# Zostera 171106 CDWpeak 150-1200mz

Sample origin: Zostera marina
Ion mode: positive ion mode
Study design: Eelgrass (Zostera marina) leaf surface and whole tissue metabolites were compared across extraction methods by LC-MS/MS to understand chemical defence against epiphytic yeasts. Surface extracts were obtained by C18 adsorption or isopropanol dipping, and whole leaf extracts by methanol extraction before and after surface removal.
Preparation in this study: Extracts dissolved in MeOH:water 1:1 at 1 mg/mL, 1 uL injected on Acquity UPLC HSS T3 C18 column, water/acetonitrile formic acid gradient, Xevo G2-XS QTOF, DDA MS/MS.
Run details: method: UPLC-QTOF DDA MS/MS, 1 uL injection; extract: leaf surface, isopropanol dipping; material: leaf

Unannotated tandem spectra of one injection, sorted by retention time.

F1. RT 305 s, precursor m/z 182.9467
153.127 / 42; 155.087 / 100; 161.904 / 47; 165.054 / 42; 171.071 / 67

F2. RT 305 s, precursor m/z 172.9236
151.036 / 4; 151.096 / 6; 155.044 / 4; 155.088 / 7; 155.970 / 3; 158.001 / 100; 158.011 / 19; 158.961 / 5; 159.098 / 10; 159.111 / 5; 171.035 / 4

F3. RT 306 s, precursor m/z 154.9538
153.992 / 10; 154.075 / 7; 154.093 / 6; 154.125 / 6; 154.133 / 6; 154.159 / 6; 154.966 / 5; 154.990 / 100; 155.062 / 6; 155.071 / 7; 155.086 / 15; 155.110 / 12; 155.126 / 5; 155.135 / 6; 155.150 / 6

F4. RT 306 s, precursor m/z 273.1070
155.000 / 14; 181.124 / 73; 188.990 / 10; 189.972 / 100; 190.944 / 25; 191.969 / 16; 193.932 / 36; 193.942 / 10; 194.952 / 17; 211.936 / 14; 228.203 / 10; 231.095 / 43; 231.105 / 75; 232.101 / 20; 232.940 / 11; 233.097 / 20; 234.938 / 15; 235.168 / 12

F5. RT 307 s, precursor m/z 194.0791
151.950 / 8; 151.979 / 35; 152.956 / 9; 152.964 / 9; 152.981 / 7; 153.025 / 6; 153.038 / 5; 153.947 / 7; 153.954 / 11; 153.961 / 11; 153.976 / 6; 153.987 / 6; 154.008 / 6; 154.963 / 23; 154.972 / 30; 154.990 / 100; 155.972 / 96; 156.981 / 5

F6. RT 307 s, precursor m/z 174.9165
155.011 / 3; 155.054 / 4; 155.970 / 6; 158.002 / 100; 158.090 / 3; 159.112 / 6; 159.117 / 3

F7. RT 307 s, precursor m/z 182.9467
154.092 / 100; 155.081 / 72; 160.059 / 92; 164.022 / 86; 164.067 / 75

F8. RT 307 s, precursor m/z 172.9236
151.007 / 6; 154.091 / 5; 154.108 / 5; 155.067 / 3; 156.040 / 7; 156.107 / 3; 158.002 / 100; 158.959 / 8; 159.006 / 6; 159.020 / 3; 159.050 / 4

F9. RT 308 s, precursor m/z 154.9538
153.071 / 100

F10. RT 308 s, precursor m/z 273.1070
189.969 / 100; 189.979 / 73; 189.987 / 43; 190.948 / 17; 190.977 / 24; 191.931 / 18; 191.969 / 65; 191.976 / 30; 193.909 / 14; 193.926 / 28; 194.956 / 16; 214.009 / 15; 232.994 / 15; 234.864 / 23; 244.159 / 24; 253.820 / 15; 256.120 / 14; 257.094 / 26

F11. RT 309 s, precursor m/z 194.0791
151.948 / 3; 151.978 / 24; 152.960 / 17; 152.981 / 6; 153.015 / 4; 153.035 / 5; 153.952 / 14; 153.961 / 10; 153.981 / 7; 153.993 / 4; 154.966 / 32; 154.988 / 69; 155.032 / 3; 155.972 / 100; 155.995 / 3; 156.970 / 10; 157.002 / 3; 178.992 / 3

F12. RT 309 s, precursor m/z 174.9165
154.038 / 4; 156.105 / 6; 157.034 / 4; 158.003 / 100; 158.050 / 4; 158.957 / 5; 159.005 / 12; 159.017 / 5; 159.108 / 8; 159.116 / 7; 167.038 / 4

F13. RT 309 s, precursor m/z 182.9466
151.072 / 74; 153.016 / 98; 165.052 / 100; 166.068 / 42; 167.003 / 85; 168.005 / 60

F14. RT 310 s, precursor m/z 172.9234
153.019 / 11; 153.079 / 6; 154.055 / 8; 154.864 / 8; 155.048 / 7; 158.001 / 100; 158.032 / 5; 158.096 / 6; 159.002 / 12

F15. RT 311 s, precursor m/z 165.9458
155.975 / 100

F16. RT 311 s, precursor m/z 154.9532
153.958 / 11; 153.999 / 22; 154.064 / 6; 154.073 / 5; 154.085 / 15; 154.124 / 6; 154.156 / 25; 154.990 / 100; 155.070 / 31; 155.083 / 17; 155.096 / 6; 155.110 / 16; 155.151 / 9; 155.164 / 15

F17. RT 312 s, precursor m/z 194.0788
151.977 / 18; 151.986 / 7; 152.981 / 4; 152.994 / 7; 153.012 / 8; 153.949 / 16; 153.959 / 13; 153.991 / 6; 154.966 / 48; 154.989 / 62; 155.974 / 100; 156.962 / 8; 156.978 / 4; 163.034 / 4; 163.139 / 4; 163.148 / 12; 178.991 / 4; 181.156 / 11

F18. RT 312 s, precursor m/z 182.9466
155.088 / 100; 159.118 / 66; 163.090 / 48; 165.020 / 46; 167.016 / 51

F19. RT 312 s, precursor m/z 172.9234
152.061 / 5; 154.885 / 6; 155.085 / 6; 156.962 / 6; 157.047 / 6; 157.999 / 100; 158.010 / 49; 158.100 / 11; 158.835 / 6; 158.967 / 6; 165.092 / 5; 167.107 / 5

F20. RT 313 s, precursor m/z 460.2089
171.079 / 3; 183.146 / 6; 184.130 / 5; 199.134 / 100; 284.108 / 7; 287.150 / 4; 289.356 / 8; 336.698 / 3; 340.054 / 4; 360.082 / 3; 373.951 / 6; 384.856 / 4; 387.213 / 3; 393.232 / 4; 397.289 / 4; 400.203 / 8; 441.247 / 3; 452.390 / 10

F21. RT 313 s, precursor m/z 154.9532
153.959 / 5; 153.972 / 8; 154.002 / 21; 154.058 / 5; 154.073 / 6; 154.090 / 5; 154.158 / 13; 154.954 / 11; 154.991 / 100; 155.001 / 17; 155.012 / 5; 155.046 / 5; 155.095 / 6; 155.115 / 20; 155.131 / 5; 155.144 / 8; 155.157 / 6

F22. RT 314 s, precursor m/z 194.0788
151.041 / 6; 151.981 / 39; 152.964 / 16; 152.982 / 6; 152.993 / 6; 153.032 / 11; 153.039 / 7; 153.952 / 23; 153.964 / 21; 153.983 / 6; 153.992 / 8; 154.968 / 44; 154.988 / 100; 155.969 / 72; 155.979 / 46; 156.966 / 13; 156.975 / 9; 157.000 / 6

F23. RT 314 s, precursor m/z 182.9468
151.077 / 100; 158.968 / 56; 159.082 / 42; 162.056 / 45; 167.014 / 74

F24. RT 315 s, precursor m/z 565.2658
547.308 / 100; 547.349 / 4; 548.308 / 21; 548.331 / 13; 549.310 / 5

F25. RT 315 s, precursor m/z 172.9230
153.986 / 3; 154.069 / 4; 155.039 / 3; 155.064 / 3; 155.837 / 5; 156.114 / 3; 156.133 / 5; 158.003 / 100; 158.963 / 3; 159.002 / 3; 170.846 / 3

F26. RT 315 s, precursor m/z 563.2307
199.132 / 3; 269.149 / 3; 547.310 / 100; 547.351 / 3; 548.261 / 2; 548.287 / 4; 548.318 / 15; 548.346 / 3

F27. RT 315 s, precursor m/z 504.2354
183.141 / 3; 199.132 / 100; 200.139 / 3; 422.129 / 7; 422.149 / 4; 423.137 / 3

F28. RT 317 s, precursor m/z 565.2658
175.052 / 4; 199.123 / 5; 199.140 / 5; 444.688 / 3; 547.312 / 100; 548.310 / 10; 548.337 / 16; 549.302 / 4; 549.326 / 3; 565.267 / 7

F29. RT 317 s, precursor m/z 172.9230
152.984 / 3; 155.969 / 7; 156.098 / 3; 156.140 / 16; 156.833 / 4; 157.114 / 3; 157.140 / 3; 158.001 / 100; 159.085 / 3; 164.098 / 4

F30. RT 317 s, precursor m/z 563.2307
202.113 / 5; 237.976 / 3; 285.101 / 3; 310.760 / 3; 330.921 / 3; 353.203 / 3; 355.797 / 4; 386.232 / 3; 395.701 / 3; 396.003 / 3; 441.724 / 4; 516.024 / 4; 526.758 / 4; 547.314 / 100; 548.319 / 20; 548.351 / 8; 549.343 / 3; 554.428 / 3
